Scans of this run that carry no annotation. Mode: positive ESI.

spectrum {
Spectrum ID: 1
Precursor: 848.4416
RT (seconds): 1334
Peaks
267.1341;10%,
285.1553;12%,
299.1299;19%,
311.2034;9%,
313.1780;8%,
317.1419;18%,
355.1909;100%,
356.2014;18%,
357.2163;8%,
359.1496;43%,
360.1447;9%,
373.2000;10%,
415.2104;45%,
416.2195;9%
}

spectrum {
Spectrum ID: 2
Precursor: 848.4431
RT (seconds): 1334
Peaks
213.1201;7%,
245.0772;14%,
267.1351;6%,
285.1433;7%,
299.1288;11%,
313.1762;11%,
317.1390;28%,
327.1592;7%,
355.1914;100%,
356.1974;20%,
357.2020;6%,
359.1494;21%,
415.2161;41%,
416.2179;10%
}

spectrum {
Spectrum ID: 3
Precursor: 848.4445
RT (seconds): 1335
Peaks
245.0804;12%,
257.1149;8%,
285.1339;11%,
299.1282;20%,
313.1844;13%,
317.1374;49%,
318.1440;10%,
355.1919;100%,
356.1972;25%,
357.2187;11%,
359.1526;52%,
360.1525;10%,
415.2151;45%,
416.2174;15%
}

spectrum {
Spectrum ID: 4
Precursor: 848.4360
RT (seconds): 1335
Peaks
245.0800;11%,
285.1483;8%,
295.1736;10%,
299.1257;13%,
313.1847;9%,
317.1380;25%,
318.1412;7%,
355.1880;100%,
356.1914;17%,
359.1482;32%,
360.1472;10%,
373.2033;9%,
415.2134;32%,
416.2236;12%
}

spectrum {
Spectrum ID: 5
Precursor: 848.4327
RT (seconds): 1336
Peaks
109.1053;7%,
245.0844;13%,
269.1915;6%,
285.1494;6%,
299.1293;10%,
311.1955;9%,
313.1791;9%,
317.1424;31%,
355.1916;100%,
356.1945;24%,
359.1487;33%,
415.2108;41%,
416.2150;10%,
434.2705;6%
}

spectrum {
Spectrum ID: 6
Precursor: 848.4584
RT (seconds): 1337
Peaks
245.0844;9%,
267.1375;12%,
285.1471;8%,
295.1693;8%,
299.1311;8%,
313.1746;21%,
317.1413;38%,
318.1495;12%,
355.1920;100%,
356.1948;26%,
357.1939;8%,
359.1495;43%,
415.2107;48%,
416.2116;11%
}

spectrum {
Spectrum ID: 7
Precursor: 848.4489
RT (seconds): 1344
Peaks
123.1194;14%,
245.0745;14%,
285.1517;11%,
299.1258;15%,
300.1564;10%,
313.1764;10%,
317.1385;37%,
355.1940;100%,
356.1948;43%,
359.1498;51%,
373.2121;12%,
415.2104;32%,
415.3033;10%,
416.2298;12%
}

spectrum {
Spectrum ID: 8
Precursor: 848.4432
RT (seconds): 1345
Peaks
245.0772;20%,
267.1314;8%,
287.1309;14%,
313.1841;11%,
317.1429;49%,
318.1281;9%,
355.1935;100%,
356.1967;37%,
357.2029;13%,
359.1523;38%,
360.1383;15%,
373.1977;9%,
415.2124;45%,
416.2147;14%
}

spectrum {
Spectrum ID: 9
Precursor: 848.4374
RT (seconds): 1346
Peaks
245.0834;17%,
259.0947;10%,
267.1422;10%,
285.1521;12%,
299.1224;12%,
313.1823;20%,
317.1384;38%,
355.1906;100%,
356.1996;19%,
357.2029;9%,
359.1512;29%,
360.1476;10%,
415.2135;28%,
416.2142;14%
}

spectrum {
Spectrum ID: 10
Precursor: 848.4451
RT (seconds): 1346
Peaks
245.0787;11%,
267.1347;9%,
267.1718;5%,
285.1516;13%,
295.1693;9%,
299.1271;17%,
313.1789;16%,
317.1418;27%,
355.1908;100%,
356.1976;21%,
359.1502;24%,
360.1454;8%,
415.2086;38%,
416.2159;10%
}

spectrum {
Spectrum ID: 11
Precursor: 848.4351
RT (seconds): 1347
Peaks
245.0812;11%,
285.1520;7%,
295.1642;6%,
299.1287;13%,
313.1751;12%,
317.1400;27%,
355.1915;100%,
356.1970;18%,
359.1451;32%,
359.2168;9%,
360.1597;5%,
415.2086;29%,
416.2108;11%,
434.2502;8%
}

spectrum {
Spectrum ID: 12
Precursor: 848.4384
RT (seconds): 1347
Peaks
123.1167;10%,
245.0839;15%,
267.1348;9%,
285.1540;10%,
295.1785;8%,
299.1340;11%,
313.1866;10%,
317.1443;36%,
355.1921;100%,
356.1946;28%,
359.1489;47%,
360.1504;8%,
415.2126;42%,
434.2493;9%
}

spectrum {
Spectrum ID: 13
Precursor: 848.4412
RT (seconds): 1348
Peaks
123.1161;10%,
245.0846;17%,
267.1354;8%,
285.1449;12%,
295.1740;14%,
299.1237;19%,
313.1794;26%,
317.1392;44%,
355.1929;100%,
356.1997;33%,
359.1529;34%,
360.1527;13%,
373.1940;15%,
415.2172;46%
}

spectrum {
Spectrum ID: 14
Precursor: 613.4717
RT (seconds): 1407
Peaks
95.0916;7%,
123.1133;7%,
259.2068;9%,
261.2177;11%,
307.2536;8%,
323.2410;8%,
324.2766;8%,
333.2500;8%,
335.2630;21%,
337.2719;8%,
543.3815;7%,
559.5181;7%,
595.4631;13%,
613.4804;100%
}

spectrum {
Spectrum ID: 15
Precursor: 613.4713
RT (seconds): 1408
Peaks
91.0535;5%,
109.1050;5%,
121.1071;4%,
123.1142;5%,
259.2089;7%,
261.2228;8%,
263.2543;6%,
333.2468;6%,
335.2690;10%,
337.3102;7%,
349.2743;4%,
489.3686;7%,
595.4880;10%,
613.4761;100%
}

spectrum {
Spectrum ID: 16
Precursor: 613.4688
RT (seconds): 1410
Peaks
67.0527;55%,
109.1010;75%,
122.1168;36%,
259.2092;90%,
261.2216;76%,
289.3238;38%,
333.2440;56%,
335.2539;100%,
475.3633;48%,
491.4099;42%,
521.4304;39%,
595.4742;69%,
596.4913;40%,
596.5574;36%
}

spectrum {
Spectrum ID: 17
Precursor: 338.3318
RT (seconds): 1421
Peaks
69.0696;60%,
71.0868;30%,
81.0703;33%,
83.0860;100%,
85.1019;25%,
95.0868;29%,
97.1004;71%,
100.0757;28%,
109.1004;26%,
111.1178;44%,
114.0941;29%,
123.1174;24%,
135.1152;30%,
156.1368;25%
}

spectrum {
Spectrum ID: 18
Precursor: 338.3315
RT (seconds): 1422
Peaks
69.0703;90%,
71.0860;42%,
81.0701;58%,
83.0857;100%,
95.0858;41%,
97.0645;27%,
97.1014;95%,
100.0756;50%,
107.0864;24%,
109.1024;26%,
111.1184;62%,
114.0916;60%,
128.1074;28%,
135.1163;37%
}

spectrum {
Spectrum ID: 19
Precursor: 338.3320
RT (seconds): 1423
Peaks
69.0703;77%,
71.0857;46%,
81.0706;37%,
83.0860;100%,
85.1006;31%,
95.0866;47%,
97.0651;32%,
97.1015;95%,
100.0766;36%,
109.1015;33%,
111.0820;32%,
111.1165;35%,
114.0919;43%,
135.1170;32%
}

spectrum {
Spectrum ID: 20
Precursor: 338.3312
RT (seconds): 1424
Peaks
69.0696;79%,
71.0852;39%,
81.0701;50%,
83.0853;89%,
85.1022;28%,
95.0862;53%,
97.0647;38%,
97.1014;100%,
100.0761;46%,
109.1009;32%,
111.1178;45%,
114.0925;41%,
121.1025;36%,
135.1162;32%
}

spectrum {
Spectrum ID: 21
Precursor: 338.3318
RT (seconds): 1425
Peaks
69.0701;84%,
71.0853;50%,
81.0702;52%,
83.0856;100%,
85.1010;42%,
95.0859;51%,
97.1015;94%,
100.0758;49%,
109.1008;36%,
111.0801;35%,
111.1172;44%,
114.0923;50%,
121.1017;35%,
135.1167;33%
}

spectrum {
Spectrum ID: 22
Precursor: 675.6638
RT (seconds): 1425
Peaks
128.1000;5%,
170.1523;5%,
219.2348;5%,
303.3143;6%,
321.3060;14%,
338.3416;100%,
339.3391;32%
}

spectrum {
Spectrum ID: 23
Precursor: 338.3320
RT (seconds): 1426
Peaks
69.0699;73%,
71.0849;44%,
81.0701;43%,
83.0861;89%,
85.1011;33%,
95.0863;50%,
97.0663;36%,
97.1025;100%,
100.0776;41%,
111.0810;27%,
111.1167;41%,
114.0906;43%,
121.1004;35%,
135.1159;37%
}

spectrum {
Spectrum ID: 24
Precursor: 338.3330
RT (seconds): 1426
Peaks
69.0700;72%,
71.0859;50%,
81.0708;44%,
83.0855;99%,
85.1008;24%,
95.0868;38%,
97.0657;30%,
97.1012;100%,
100.0768;42%,
111.0805;28%,
111.1184;44%,
114.0909;38%,
121.1013;30%,
135.1178;28%
}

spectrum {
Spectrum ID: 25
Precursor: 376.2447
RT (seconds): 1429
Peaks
292.2040;71%,
292.2557;39%,
293.1979;100%,
302.1849;85%,
303.1846;49%,
343.2687;35%
}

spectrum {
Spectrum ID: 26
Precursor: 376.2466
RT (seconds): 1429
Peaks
127.1541;37%,
209.1295;51%,
292.2000;34%,
293.1840;93%,
302.1912;100%,
303.1911;34%
}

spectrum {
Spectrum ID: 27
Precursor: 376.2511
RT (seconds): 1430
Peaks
275.1740;23%,
292.2043;69%,
293.1796;50%,
302.1806;100%,
302.2278;44%
}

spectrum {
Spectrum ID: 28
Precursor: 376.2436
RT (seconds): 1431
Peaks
171.1145;34%,
209.1329;35%,
292.2057;100%,
293.2018;71%,
294.2607;36%,
302.1933;93%
}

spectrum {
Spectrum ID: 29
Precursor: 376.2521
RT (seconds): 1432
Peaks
189.1205;15%,
209.1284;22%,
283.8860;16%,
292.2056;34%,
293.1940;28%,
302.1844;100%,
303.1962;23%,
358.2430;16%
}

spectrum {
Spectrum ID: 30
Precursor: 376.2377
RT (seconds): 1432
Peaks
209.1304;41%,
220.1886;29%,
292.2027;100%,
293.1913;43%,
293.2362;32%,
294.1899;27%,
302.1839;85%,
303.1919;27%,
358.2524;46%
}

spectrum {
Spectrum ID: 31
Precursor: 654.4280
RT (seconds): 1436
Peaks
69.0709;6%,
107.0882;9%,
121.0951;11%,
203.1822;100%,
204.1895;20%,
221.1976;8%,
221.2290;6%,
241.1281;8%,
297.1872;16%,
315.1783;7%,
357.2043;34%,
490.7481;6%,
501.3928;6%,
619.4153;10%
}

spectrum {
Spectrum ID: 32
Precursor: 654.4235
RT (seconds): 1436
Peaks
121.1215;10%,
203.1808;100%,
204.1830;19%,
245.0940;6%,
297.1935;16%,
298.1895;7%,
301.1355;7%,
313.1615;7%,
357.2048;27%,
358.2113;10%,
399.2142;9%,
417.1890;7%,
518.3760;8%,
619.4035;15%
}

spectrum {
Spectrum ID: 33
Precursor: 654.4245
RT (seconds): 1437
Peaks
121.0990;8%,
147.1170;7%,
161.1279;6%,
175.1484;5%,
184.1011;5%,
203.1799;100%,
204.1814;15%,
205.1841;6%,
297.1877;12%,
301.1444;7%,
357.2065;32%,
399.2154;7%,
619.3979;10%,
620.4105;7%
}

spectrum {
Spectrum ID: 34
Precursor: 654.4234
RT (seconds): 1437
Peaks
121.1029;7%,
203.1791;100%,
204.1797;26%,
221.1915;6%,
231.0648;5%,
233.0786;7%,
245.0868;6%,
297.1795;15%,
301.1402;9%,
324.8546;6%,
357.2109;24%,
358.2061;11%,
499.2030;5%,
619.4033;5%
}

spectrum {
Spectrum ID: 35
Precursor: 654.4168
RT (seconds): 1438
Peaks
123.1139;5%,
203.1810;100%,
204.1862;18%,
219.0674;5%,
221.1928;8%,
222.2058;6%,
234.0938;7%,
297.1799;7%,
315.1960;5%,
357.2077;24%,
358.2090;8%,
399.2161;7%,
619.3514;6%,
620.3918;7%
}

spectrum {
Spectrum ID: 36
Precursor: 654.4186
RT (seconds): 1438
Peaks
121.1046;6%,
203.1817;100%,
204.1863;28%,
233.0869;7%,
301.1572;6%,
315.2133;9%,
355.2177;6%,
357.2055;20%,
358.2036;9%,
399.2016;8%,
399.2676;8%,
421.7307;6%,
619.3823;12%,
619.4674;6%
}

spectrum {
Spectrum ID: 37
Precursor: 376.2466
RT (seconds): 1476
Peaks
209.1288;60%,
276.2838;45%,
292.2121;77%,
302.1857;100%
}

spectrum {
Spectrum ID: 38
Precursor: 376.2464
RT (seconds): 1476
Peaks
292.2069;46%,
293.1877;63%,
302.1924;100%
}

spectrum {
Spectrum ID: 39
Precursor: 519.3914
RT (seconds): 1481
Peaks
179.1156;91%,
196.1409;100%,
279.2733;91%
}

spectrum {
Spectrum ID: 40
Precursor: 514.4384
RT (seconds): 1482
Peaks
85.0627;14%,
109.0999;9%,
133.1018;30%,
135.1163;7%,
151.1133;78%,
169.1234;60%,
187.1328;100%,
188.1359;12%,
275.2814;7%,
293.2816;27%,
294.2827;8%,
311.2862;7%,
479.4234;11%,
480.4179;6%
}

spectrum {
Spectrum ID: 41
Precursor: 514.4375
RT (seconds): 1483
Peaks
85.0656;13%,
107.0840;13%,
109.1016;15%,
133.1018;37%,
151.1127;79%,
152.1132;9%,
169.1226;43%,
187.1341;100%,
188.1413;10%,
275.2752;14%,
293.2847;37%,
294.2850;7%,
479.4143;8%,
484.3069;8%
}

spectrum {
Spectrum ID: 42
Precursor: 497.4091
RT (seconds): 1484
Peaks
71.0494;11%,
83.0818;10%,
85.0646;37%,
91.0575;12%,
97.0649;9%,
97.1031;13%,
109.1030;42%,
133.1013;70%,
151.1122;84%,
169.1207;51%,
187.1317;100%,
188.1311;11%,
275.2755;9%,
293.2845;36%
}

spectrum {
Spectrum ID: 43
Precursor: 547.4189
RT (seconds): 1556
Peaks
547.4302;100%,
547.5132;24%,
547.6725;4%
}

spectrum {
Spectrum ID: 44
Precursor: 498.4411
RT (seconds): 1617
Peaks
71.0852;9%,
85.1012;9%,
107.0893;10%,
109.1034;20%,
109.1392;7%,
123.1182;15%,
133.1018;57%,
134.1034;7%,
151.1118;100%,
152.1115;14%,
169.1220;36%,
187.1348;37%,
295.2959;15%,
296.3080;7%
}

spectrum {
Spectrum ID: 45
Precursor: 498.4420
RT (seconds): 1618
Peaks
71.0841;12%,
81.0726;11%,
85.0982;9%,
93.0723;9%,
95.0844;18%,
97.1020;11%,
107.0859;9%,
109.1031;22%,
133.1005;75%,
151.1113;100%,
152.1158;9%,
169.1236;49%,
187.1334;57%,
295.3054;17%
}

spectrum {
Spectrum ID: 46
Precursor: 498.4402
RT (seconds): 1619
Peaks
71.0842;9%,
81.0710;11%,
91.0543;10%,
95.0864;12%,
107.0860;14%,
109.0996;32%,
123.1162;11%,
133.1012;48%,
134.1043;10%,
151.1129;100%,
152.1132;11%,
169.1239;31%,
187.1329;38%,
295.3032;25%
}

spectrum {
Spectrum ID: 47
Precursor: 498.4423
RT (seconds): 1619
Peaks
81.0702;13%,
95.0869;13%,
97.1010;13%,
105.0689;7%,
109.1017;26%,
123.1193;14%,
133.1019;67%,
151.1122;100%,
152.1153;9%,
169.1223;35%,
187.1347;47%,
277.2863;8%,
295.2987;42%,
481.4204;8%
}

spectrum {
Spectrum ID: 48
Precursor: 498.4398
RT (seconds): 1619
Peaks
81.0701;18%,
85.0991;10%,
95.0873;13%,
97.1019;11%,
107.0868;10%,
109.1036;21%,
123.1154;11%,
133.1012;52%,
134.1048;8%,
151.1125;100%,
152.1150;10%,
169.1235;29%,
187.1333;36%,
295.2984;24%
}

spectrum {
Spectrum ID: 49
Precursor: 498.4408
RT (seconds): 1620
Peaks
81.0706;11%,
85.0988;14%,
95.0870;11%,
97.0994;13%,
107.0855;9%,
109.1016;24%,
123.1184;14%,
133.1035;58%,
151.1124;100%,
152.1155;11%,
169.1245;37%,
187.1336;38%,
295.2945;29%,
296.3025;10%
}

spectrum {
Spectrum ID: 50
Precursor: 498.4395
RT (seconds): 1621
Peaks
81.0710;13%,
85.0641;15%,
85.1002;11%,
95.0872;12%,
97.1029;13%,
109.1019;27%,
111.1157;13%,
123.1170;12%,
133.1011;70%,
151.1131;100%,
169.1221;42%,
187.1331;55%,
188.1334;10%,
295.2987;31%
}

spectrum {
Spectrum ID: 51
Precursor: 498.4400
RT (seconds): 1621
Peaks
71.0855;10%,
81.0694;10%,
83.0866;11%,
85.0636;13%,
95.0857;20%,
107.0868;10%,
109.1009;30%,
123.1159;11%,
133.1013;59%,
134.1036;11%,
151.1119;100%,
169.1222;37%,
187.1330;41%,
295.3042;16%
}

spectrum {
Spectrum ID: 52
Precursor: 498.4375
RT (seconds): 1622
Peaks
67.0521;10%,
71.0845;16%,
83.0884;14%,
93.0689;11%,
95.0864;12%,
109.1007;39%,
111.1188;11%,
123.1160;17%,
133.1013;63%,
137.1310;11%,
151.1139;100%,
169.1232;41%,
187.1333;58%,
295.3002;26%
}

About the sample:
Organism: Eremophila glabra
Acquired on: micrOTOF-Q II
Setting: eremean
Material: leaf extract
Phylogenetic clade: h14
Study: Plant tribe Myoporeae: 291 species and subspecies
